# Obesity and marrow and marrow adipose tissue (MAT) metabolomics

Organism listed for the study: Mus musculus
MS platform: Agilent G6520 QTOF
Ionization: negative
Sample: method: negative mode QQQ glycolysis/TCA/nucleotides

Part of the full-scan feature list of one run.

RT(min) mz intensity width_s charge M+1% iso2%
17.79 195.907 9.2e2 12 - - -
17.81 421.001 1.8e3 7 - - -
17.81 492.959 1.3e3 8 1 26 -
17.81 474.948 1.2e3 9 - - -
17.81 519.055 1.2e3 7 - - -
17.81 525.078 1.0e3 6 - - -
17.81 464.917 1.0e3 6 - - -
17.83 455.102 1.5e3 13 - - -
17.83 195.996 1.1e3 16 - - -
17.83 264.042 1.1e3 11 - - -
17.83 300.980 1.1e3 8 - - -
17.83 344.990 1.0e3 9 - - -
17.84 330.986 1.5e3 13 - - -
17.84 549.067 1.3e3 8 - - -
17.84 119.017 1.2e3 12 - - -
17.84 198.996 1.2e3 7 - - -
17.84 422.972 1.2e3 8 - - -
17.84 195.994 1.1e3 24 - - -
17.84 408.982 9.7e2 7 - - -
17.84 264.046 9.5e2 9 - - -
17.84 475.291 7.9e2 12 - - -
17.86 408.874 1.5e3 5 - - -
17.86 346.996 1.3e3 10 - - -
17.86 118.943 1.3e3 9 - - -
17.86 265.145 1.1e3 9 - - -
17.86 374.999 9.9e2 6 - - -
17.88 310.112 8.1e2 12 - - -
17.91 192.966 7.8e2 10 - - -
17.93 269.943 1.4e3 11 - - -
17.93 195.038 8.9e2 9 - - -
17.94 88.989 9.9e2 12 - - -
17.94 581.368 8.6e2 9 - - -
17.96 365.915 1.5e3 6 - - -
17.96 434.300 1.2e3 35 - - -
17.96 316.980 9.5e2 8 - - -
17.96 291.099 8.8e2 10 - - -
17.96 477.276 8.2e2 20 - - -
17.98 299.822 1.8e3 20 - - -
17.98 405.035 1.4e3 7 - - -
17.98 447.271 1.2e3 15 - - -
17.98 341.034 9.9e2 8 - - -
17.98 474.847 8.4e2 34 - - -
17.99 196.905 8.3e2 31 - - -
18.01 449.292 1.6e3 169 - - -
18.01 402.999 1.4e3 28 - - -
18.01 445.248 1.1e3 6 - - -
18.01 699.354 1.1e3 28 - - -
18.01 272.890 1.0e3 15 - - -
18.03 259.923 1.6e3 89 - - -
18.03 511.286 8.0e2 9 - - -
18.04 519.289 7.9e2 8 - - -
18.06 304.063 1.0e3 9 - - -
18.06 214.919 9.6e2 13 - - -
18.08 464.271 1.1e3 123 - - -
18.08 546.318 9.6e2 15 - - -
18.08 500.262 7.9e2 5 - - -
18.09 348.902 1.4e3 6 - - -
18.09 532.312 1.3e3 10 - - -
18.09 389.127 1.2e3 15 - - -
18.09 276.935 9.0e2 26 - - -
18.09 197.958 8.9e2 10 - - -
18.11 253.018 1.6e3 5 - - -
18.11 304.067 1.4e3 20 - - -
18.11 516.294 9.5e2 23 - - -
18.11 360.146 9.5e2 12 - - -
18.11 506.295 8.9e2 22 - - -
18.13 212.932 1.7e3 131 - - -
18.13 637.346 1.6e3 46 - - -
18.13 435.288 1.2e3 42 - - -
18.13 442.872 1.2e3 23 - - -
18.13 395.870 7.9e2 30 - - -
18.14 313.911 1.3e3 26 - - -
18.14 259.820 9.8e2 6 - - -
18.16 293.893 1.5e3 20 - - -
18.16 221.844 1.1e3 27 - - -
18.16 367.897 1.0e3 10 - - -
18.16 518.283 9.5e2 7 - - -
18.16 330.091 9.2e2 11 - - -
18.16 458.225 7.9e2 19 - - -
18.18 317.096 1.5e3 23 - - -
18.18 233.062 1.2e3 36 - - -
18.19 180.995 1.9e3 6 - - -
18.19 325.183 1.8e3 9 - - -
18.19 502.267 1.7e3 48 - - -
18.19 377.093 1.6e3 4 - - -
18.19 663.348 1.6e3 140 - - -
18.19 623.322 1.5e3 6 - - -
18.19 338.900 1.5e3 54 - - -
18.19 311.173 1.4e3 9 - - -
18.19 209.066 1.4e3 28 - - -
18.19 358.160 1.4e3 8 - - -
18.19 622.333 1.3e3 6 - - -
18.19 380.910 1.1e3 22 - - -
18.19 415.184 1.1e3 6 - - -
18.19 331.923 1.1e3 16 - - -
18.19 665.332 1.1e3 8 - - -
18.19 519.279 1.0e3 36 - - -
18.19 430.977 1.0e3 9 - - -
18.19 195.034 9.8e2 37 - - -
18.19 390.129 9.5e2 16 - - -
